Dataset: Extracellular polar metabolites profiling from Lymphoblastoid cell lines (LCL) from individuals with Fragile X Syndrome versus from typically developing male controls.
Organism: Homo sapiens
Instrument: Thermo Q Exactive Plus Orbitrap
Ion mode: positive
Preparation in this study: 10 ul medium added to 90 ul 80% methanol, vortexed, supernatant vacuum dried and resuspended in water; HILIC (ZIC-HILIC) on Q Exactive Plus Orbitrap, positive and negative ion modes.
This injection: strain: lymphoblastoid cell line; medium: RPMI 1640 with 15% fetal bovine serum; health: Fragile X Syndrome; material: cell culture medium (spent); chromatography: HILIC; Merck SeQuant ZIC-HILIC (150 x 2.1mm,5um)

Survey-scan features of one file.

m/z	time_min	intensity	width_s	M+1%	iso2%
157.170	7.31	6.0e4	60	-	-
211.144	7.31	4.8e4	6	-	-
159.157	7.31	4.8e4	35	-	-
216.123	7.31	4.7e4	27	-	-
140.034	7.31	4.4e4	11	-	-
285.200	7.31	4.3e4	22	-	-
150.128	7.31	4.3e4	58	-	-
210.017	7.31	4.3e4	13	-	-
260.058	7.31	4.2e4	6	-	-
150.112	7.31	3.9e4	16	-	-
153.077	7.31	3.8e4	29	-	-
131.082	7.31	3.1e4	22	-	-
149.027	7.33	2.8e5	10	-	-
124.897	7.33	1.5e5	19	-	-
188.035	7.33	1.2e5	13	-	-
226.128	7.33	1.0e5	10	-	-
216.981	7.33	9.7e4	37	-	-
169.036	7.33	9.2e4	11	-	-
167.118	7.33	7.6e4	55	-	-
182.085	7.33	6.5e4	30	-	-
190.119	7.33	6.4e4	22	-	-
176.105	7.33	6.1e4	7	-	-
173.047	7.33	6.1e4	14	-	-
219.071	7.33	6.0e4	13	-	-
163.060	7.33	6.0e4	10	-	-
75.027	7.33	4.7e4	7	-	-
149.971	7.33	4.6e4	16	-	-
99.044	7.33	4.4e4	14	-	-
246.112	7.33	4.3e4	16	-	-
188.107	7.33	4.1e4	7	-	-
181.097	7.33	3.8e4	22	-	-
171.096	7.36	3.5e5	27	-	-
226.082	7.36	2.2e5	14	-	-
386.146	7.36	1.7e5	10	-	-
147.022	7.36	1.6e5	16	-	-
518.151	7.36	1.4e5	9	-	-
279.118	7.36	1.1e5	9	-	-
74.024	7.36	7.2e4	9	-	-
517.154	7.36	6.9e4	6	-	-
385.149	7.36	6.1e4	6	-	-
147.973	7.36	5.0e4	17	-	-
269.110	7.36	5.0e4	9	-	-
240.142	7.36	4.3e4	32	-	-
175.098	7.36	4.3e4	20	-	-
429.207	7.36	3.5e4	7	-	-
109.029	7.36	3.3e4	7	-	-
156.102	7.38	1.3e5	20	-	-
214.099	7.38	1.2e5	33	-	-
126.895	7.38	1.1e5	26	-	-
241.129	7.38	9.8e4	11	-	-
259.190	7.38	7.1e4	60	-	-
419.138	7.38	6.6e4	13	-	-
175.954	7.38	6.4e4	39	-	-
330.102	7.38	5.3e4	7	-	-
384.149	7.38	4.9e4	6	-	-
171.089	7.38	4.4e4	23	-	-
113.060	7.38	3.1e4	17	-	-
212.105	7.40	8.9e4	14	-	-
215.094	7.40	6.3e4	30	-	-
179.092	7.40	5.2e4	46	-	-
302.070	7.40	4.0e4	7	-	-
113.046	7.40	3.9e4	20	-	-
663.452	7.40	3.4e4	16	-	-
259.092	7.43	3.7e5	12	10	-
191.057	7.43	2.4e5	17	-	-
416.193	7.43	2.2e5	12	19	-
205.061	7.43	1.2e5	19	-	-
127.050	7.43	1.2e5	13	-	-
160.060	7.43	6.3e4	11	-	-
415.196	7.43	6.1e4	7	-	-
136.062	7.43	3.8e4	26	-	-
247.057	7.45	1.4e5	10	-	-
146.060	7.45	8.0e4	19	-	-
98.984	7.45	5.6e4	45	-	-
113.112	7.45	5.6e4	9	-	-
177.102	7.45	2.9e4	19	-	-
256.092	7.48	7.8e4	19	-	-
216.195	7.48	5.4e4	39	-	-
474.312	7.48	3.7e4	20	-	-
174.149	7.48	3.7e4	29	-	-
179.126	7.50	1.0e5	58	-	-
276.144	7.50	1.0e5	12	-	-
269.211	7.50	4.2e4	19	-	-
184.108	7.50	3.5e4	7	-	-
192.957	7.50	3.4e4	10	-	-
198.011	7.50	3.4e4	10	-	-
150.027	7.50	2.5e4	9	-	-
715.063	7.52	2.6e5	13	-	-
285.046	7.52	1.4e5	13	-	-
342.044	7.52	1.2e5	13	-	-
442.059	7.52	9.6e4	12	-	-
719.057	7.52	7.4e4	10	-	-
450.047	7.52	7.3e4	12	-	-
552.059	7.52	2.9e4	10	-	-
121.040	7.52	2.8e4	13	-	-
338.050	7.55	3.0e5	13	-	-
713.066	7.55	3.0e5	13	-	-
446.053	7.55	2.5e5	13	-	-
711.069	7.55	2.4e5	13	-	-
340.047	7.55	2.3e5	13	-	-
444.056	7.55	2.3e5	13	-	-
499.056	7.55	2.0e5	13	-	-
448.050	7.55	1.7e5	12	-	-
336.052	7.55	1.6e5	13	-	-
497.059	7.55	1.5e5	13	-	-
501.053	7.55	1.4e5	13	-	-
503.050	7.55	9.7e4	13	-	-
391.053	7.55	9.5e4	13	-	-
283.049	7.55	8.9e4	13	-	-
495.062	7.55	7.2e4	12	-	-
74.099	7.55	6.6e4	23	-	-
395.047	7.55	6.6e4	10	-	-
113.111	7.55	5.5e4	17	-	-
707.074	7.55	5.0e4	10	-	-
159.051	7.55	4.4e4	12	-	-
162.091	7.55	3.5e4	13	-	-
505.047	7.55	3.2e4	9	-	-
190.082	7.55	2.9e4	9	-	-
183.086	7.57	1.5e5	10	-	-
177.043	7.57	1.4e5	13	-	-
717.060	7.57	1.4e5	13	-	-
709.072	7.57	1.4e5	12	-	-
179.040	7.57	1.3e5	13	-	-
287.060	7.57	1.2e5	10	-	-
393.050	7.57	1.0e5	13	-	-
287.044	7.57	9.9e4	10	-	-
264.107	7.57	9.2e4	12	-	-
373.150	7.57	8.1e4	10	-	-
87.044	7.57	8.1e4	35	-	-
83.050	7.57	7.3e4	19	-	-
165.076	7.57	7.3e4	10	-	-
304.086	7.57	6.8e4	12	-	-
410.094	7.57	5.4e4	12	-	-
181.037	7.57	5.2e4	13	-	-
192.087	7.57	4.5e4	13	-	-
389.056	7.57	4.3e4	10	-	-
107.071	7.57	2.7e4	12	-	-
262.128	7.60	1.9e5	12	-	-
129.055	7.60	1.7e5	14	-	-
130.050	7.60	1.4e5	27	-	-
282.118	7.60	1.0e5	14	-	-
111.044	7.60	9.5e4	37	-	-
147.065	7.60	8.3e4	12	-	-
156.984	7.60	5.1e4	17	-	-
147.076	7.60	4.8e4	19	-	-
684.201	7.60	3.8e4	13	-	-
127.061	7.62	2.9e4	13	-	-
172.112	7.62	2.7e4	7	-	-
418.208	7.64	2.5e5	12	16	-
264.053	7.64	1.1e5	22	-	-
82.945	7.64	7.7e4	36	-	-
417.212	7.64	6.2e4	10	-	-
182.033	7.64	4.1e4	26	-	-
133.101	7.64	3.0e4	12	-	-
188.111	7.64	2.6e4	6	-	-
337.160	7.67	2.4e5	7	-	-
332.117	7.67	2.2e5	14	-	-
80.948	7.67	2.1e5	39	-	-
286.139	7.67	1.4e5	19	-	-
252.107	7.67	9.0e4	13	-	-
142.074	7.67	6.9e4	13	-	-
188.103	7.67	6.5e4	12	-	-
127.100	7.67	6.4e4	9	-	-
355.170	7.67	6.3e4	16	-	-
125.090	7.67	6.2e4	29	-	-
262.073	7.67	4.7e4	27	-	-
283.122	7.67	4.1e4	17	-	-
241.032	7.67	4.1e4	9	-	-
338.003	7.67	4.1e4	9	-	-
261.988	7.67	3.9e4	9	-	-
299.135	7.67	3.8e4	9	-	-
416.193	7.69	2.3e5	9	-	-
241.129	7.69	1.7e5	17	-	-
283.140	7.69	1.4e5	9	-	-
248.113	7.69	9.4e4	10	-	-
309.042	7.69	8.7e4	14	-	-
104.024	7.69	8.5e4	7	-	-
265.103	7.69	7.6e4	6	-	-
91.123	7.69	7.5e4	9	-	-
133.061	7.69	7.4e4	9	-	-
228.144	7.69	7.1e4	4	-	-
314.084	7.69	6.9e4	12	-	-
274.982	7.69	4.6e4	7	-	-
313.175	7.69	4.4e4	33	-	-
112.040	7.69	4.2e4	22	-	-
204.123	7.69	3.7e4	20	-	-
213.159	7.69	3.6e4	30	-	-
175.090	7.72	9.5e4	24	-	-
217.979	7.72	6.6e4	16	-	-
244.118	7.72	5.9e4	9	-	-
284.197	7.74	2.3e5	14	-	-
414.177	7.74	7.6e4	22	-	-
428.275	7.74	6.8e4	37	-	-
248.137	7.76	7.0e4	9	-	-
122.060	7.76	4.4e4	22	-	-
282.064	7.76	4.3e4	16	-	-
146.154	7.76	4.3e4	47	-	-
393.117	7.79	3.2e5	12	15	-
303.118	7.79	1.3e5	14	-	-
339.264	7.79	7.8e4	14	-	-
288.118	7.79	7.3e4	7	-	-
160.984	7.79	7.1e4	17	-	-
185.184	7.79	4.5e4	16	-	-
233.063	7.81	3.6e5	9	-	-
146.081	7.81	2.9e5	17	-	-
292.102	7.81	2.5e5	19	-	-
354.076	7.81	1.2e5	13	-	-
286.089	7.81	1.1e5	10	-	-
392.120	7.81	7.0e4	7	-	-
169.097	7.81	5.4e4	20	-	-
145.097	7.81	5.2e4	30	-	-
241.118	7.81	4.5e4	10	-	-
187.108	7.84	2.9e5	13	-	-
190.107	7.84	2.8e5	26	-	-
351.158	7.84	2.3e5	12	-	-
227.100	7.84	1.1e5	10	-	-
194.093	7.84	7.4e4	12	-	-
194.111	7.84	5.0e4	9	-	-
173.165	7.84	4.5e4	20	-	-
144.927	7.84	4.2e4	6	-	-
405.189	7.86	2.6e5	16	-	-
128.954	7.86	2.4e5	12	-	-
140.068	7.86	1.9e5	24	-	-
950.930	7.86	1.6e5	23	-	-
403.425	7.86	1.6e5	17	-	-
130.098	7.86	9.5e4	24	-	-
191.103	7.86	9.4e4	12	-	-
415.210	7.86	9.0e4	14	-	-
385.003	7.86	6.0e4	20	-	-
215.139	7.86	5.7e4	20	-	-
204.098	7.86	5.7e4	6	-	-
177.102	7.86	5.3e4	12	-	-
234.097	7.86	5.3e4	19	-	-
307.026	7.88	2.4e5	13	-	-
216.066	7.88	1.6e5	14	-	-
165.051	7.88	1.3e5	29	-	-
261.121	7.88	1.2e5	21	-	-
406.131	7.88	7.7e4	13	-	-
406.079	7.88	7.7e4	11	-	-
294.118	7.88	6.5e4	10	-	-
172.986	7.88	5.9e4	9	-	-
196.064	7.91	3.3e5	13	-	-
214.012	7.91	3.1e5	11	-	-
407.075	7.91	2.5e5	21	-	-
162.076	7.91	2.3e5	24	-	-
164.029	7.91	2.2e5	13	-	-
951.154	7.91	1.8e5	10	-	-
244.079	7.91	1.8e5	16	-	-
216.007	7.91	1.4e5	11	-	-
142.134	7.91	1.4e5	44	-	-
950.707	7.91	1.3e5	19	189	-
281.030	7.91	1.2e5	20	-	-
602.189	7.91	1.1e5	20	-	-
413.083	7.91	1.0e5	13	-	-
307.100	7.91	9.3e4	14	-	-
495.075	7.91	8.2e4	12	-	-
251.017	7.91	8.0e4	7	-	-
306.030	7.91	7.1e4	9	-	-
221.063	7.91	6.8e4	10	-	-
189.087	7.91	4.9e4	11	-	-
140.986	7.93	2.7e5	30	-	-
115.964	7.93	2.0e5	29	-	-
179.037	7.93	1.8e5	11	-	-
141.983	7.93	1.7e5	31	-	-
188.066	7.93	1.6e5	14	-	-
469.078	7.93	1.3e5	23	-	-
193.095	7.93	1.2e5	14	-	-
383.115	7.93	9.0e4	14	-	-
417.376	7.93	6.2e4	22	-	-
111.020	7.93	6.2e4	60	-	-
273.108	7.96	2.5e5	14	-	-
171.087	7.96	9.8e4	9	-	-
263.017	7.96	9.1e4	7	-	-
218.045	7.96	8.9e4	11	-	-
259.140	7.96	8.7e4	6	-	-
181.014	7.96	8.7e4	14	-	-
329.025	7.96	5.9e4	6	-	-
950.819	7.98	2.1e5	14	-	-
96.056	7.98	1.6e5	13	-	-
176.029	7.98	1.5e5	11	-	-
335.095	7.98	1.2e5	14	-	-
291.118	7.98	1.2e5	11	-	-
179.118	7.98	9.2e4	27	-	-
195.113	7.98	5.6e4	30	-	-
132.060	8.00	3.4e5	21	-	-
341.023	8.00	1.6e5	14	-	-
272.033	8.00	9.4e4	6	-	-
165.102	8.00	8.1e4	23	-	-
270.038	8.03	1.8e5	16	-	-
137.051	8.03	1.5e5	10	-	-
877.345	8.03	1.1e5	11	-	-
134.117	8.03	9.6e4	37	-	-
491.179	8.03	8.8e4	11	-	-
89.108	8.05	9.5e4	31	-	-
320.114	8.05	9.4e4	14	-	-
72.045	8.05	5.9e4	40	-	-
209.033	8.08	3.4e5	21	-	-
164.092	8.08	2.3e5	16	-	-
144.065	8.08	2.1e5	41	-	-
156.042	8.08	1.5e5	11	-	-
277.032	8.08	1.4e5	9	-	-
301.044	8.08	1.3e5	11	-	-
119.086	8.08	1.1e5	30	-	-
210.196	8.08	8.7e4	7	-	-
365.036	8.08	6.9e4	7	-	-
221.018	8.10	3.7e5	10	-	-
343.054	8.10	2.2e5	7	-	-
115.050	8.10	2.0e5	18	-	-
253.023	8.10	1.9e5	30	-	-
184.073	8.10	1.5e5	10	-	-
87.079	8.10	1.5e5	14	-	-
211.028	8.10	1.4e5	20	-	-
803.846	8.10	1.3e5	11	-	-
353.184	8.10	1.3e5	13	-	-
115.095	8.10	7.6e4	75	-	-
71.069	8.10	6.1e4	13	-	-
105.111	8.12	3.3e5	18	-	-
158.081	8.12	2.9e5	43	-	-
389.178	8.12	2.1e5	7	-	-
198.007	8.12	1.8e5	36	-	-
146.980	8.12	1.1e5	51	-	-
389.166	8.12	1.0e5	11	-	-
138.102	8.12	1.0e5	59	-	-
468.140	8.15	2.1e5	13	-	-
228.027	8.15	1.5e5	14	-	-
254.020	8.15	1.4e5	23	-	-
252.144	8.15	1.3e5	13	-	-
176.088	8.15	1.2e5	17	-	-
129.055	8.15	1.1e5	9	-	-
230.096	8.17	2.4e5	13	-	-
186.087	8.17	2.0e5	27	-	-
175.119	8.17	1.7e5	73	-	-
324.116	8.17	1.7e5	11	-	-
446.158	8.17	1.4e5	10	-	-
131.081	8.17	9.6e4	16	-	-
156.138	8.17	8.6e4	65	-	-
348.070	8.19	2.7e5	13	-	-
380.047	8.19	2.1e5	24	-	-
229.129	8.19	1.4e5	11	-	-
130.042	8.22	2.9e5	17	-	-
302.134	8.22	2.3e5	20	-	-
82.053	8.22	9.1e4	9	-	-
184.108	8.24	2.6e5	13	-	-
217.129	8.24	2.5e5	10	-	-
269.062	8.24	1.6e5	11	-	-
153.035	8.24	1.3e5	16	-	-
130.063	8.26	3.1e5	14	-	-
147.094	8.26	2.7e5	6	-	-
94.065	8.26	2.1e5	18	-	-
143.154	8.26	1.9e5	124	-	-
147.057	8.26	1.8e5	16	-	-
147.133	8.26	1.7e5	17	-	-
495.133	8.26	1.5e5	13	-	-
539.097	8.26	1.3e5	18	-	-
140.070	8.26	1.2e5	14	-	-
168.065	8.26	8.8e4	14	-	-
193.134	8.26	7.9e4	31	-	-
200.033	8.29	3.3e5	14	-	-
169.986	8.29	3.2e5	13	-	-
130.065	8.29	3.1e5	9	-	-
357.107	8.29	2.6e5	13	-	-
358.065	8.29	2.6e5	17	-	-
147.065	8.29	2.5e5	18	-	-
147.060	8.29	2.4e5	11	-	-
351.060	8.29	2.0e5	13	-	-
202.028	8.29	1.6e5	11	-	-
246.018	8.29	1.5e5	17	-	-
84.053	8.29	1.1e5	11	-	-
84.020	8.29	9.3e4	9	-	-
147.086	8.31	3.5e5	13	-	-
85.042	8.31	2.8e5	11	-	-
255.097	8.31	2.1e5	19	-	-
373.042	8.31	1.9e5	17	-	-
372.044	8.31	1.7e5	16	-	-
225.087	8.31	1.5e5	10	-	-
85.052	8.31	1.4e5	9	-	-
95.013	8.31	1.3e5	13	-	-
136.076	8.31	1.3e5	21	-	-
193.058	8.31	1.2e5	21	-	-
350.062	8.31	1.1e5	14	-	-
157.097	8.31	1.0e5	14	-	-
84.051	8.31	9.0e4	9	-	-
359.062	8.31	8.5e4	9	-	-
112.039	8.34	3.6e5	14	-	-
912.794	8.34	2.3e5	11	-	-
315.114	8.34	2.1e5	20	-	-
293.145	8.34	2.0e5	11	-	-
111.044	8.34	1.8e5	24	-	-
82.066	8.34	1.7e5	20	-	-
190.986	8.34	1.1e5	17	-	-
331.092	8.34	9.8e4	11	-	-
305.065	8.34	8.5e4	10	-	-
156.066	8.36	3.7e5	14	-	-
244.022	8.36	3.1e5	16	-	-
107.061	8.36	1.9e5	23	-	-
912.728	8.36	1.5e5	23	-	-
402.127	8.36	1.3e5	14	-	-
110.027	8.36	1.2e5	10	-	-
85.051	8.36	1.2e5	10	-	-
158.117	8.36	8.7e4	95	-	-
